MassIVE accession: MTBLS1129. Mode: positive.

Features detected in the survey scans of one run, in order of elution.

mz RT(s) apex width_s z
512.315 387 2.0e4 3 2
590.328 387 1.4e4 10 1
429.779 387 1.1e4 4 2
529.294 387 6.8e3 2 2
368.547 387 6.8e3 4 3
591.798 387 5.8e3 6 -
374.544 387 5.7e3 2 -
560.807 387 5.3e3 4 -
289.654 387 3.5e4 3 2
552.318 387 2.3e4 4 2
373.871 387 2.2e4 4 -
805.001 387 1.3e4 4 2
288.638 387 8.5e3 3 -
757.921 387 8.3e3 5 2
553.315 387 6.6e3 4 -
281.329 387 6.3e3 4 -
387.193 387 5.6e3 6 2
478.281 388 3.5e4 2 2
550.316 388 2.5e4 4 2
280.959 388 2.2e4 5 -
955.548 388 2.1e4 4 1
290.639 388 1.2e4 9 -
541.567 388 1.1e4 3 -
549.313 388 6.4e3 3 2
917.598 388 5.6e3 3 -
525.596 388 2.0e4 2 -
794.011 388 1.7e4 3 2
771.461 388 1.5e4 3 2
795.011 388 9.6e3 3 2
501.299 388 8.1e3 3 2
435.225 388 6.9e3 4 -
304.625 388 6.5e3 5 2
549.318 388 5.9e3 3 2
511.790 388 5.7e3 2 -
526.891 388 3.2e4 4 -
284.295 388 2.7e4 4 1
273.663 388 2.2e4 4 -
282.652 388 1.9e4 9 2
374.205 388 1.4e4 4 -
518.776 388 1.2e4 4 -
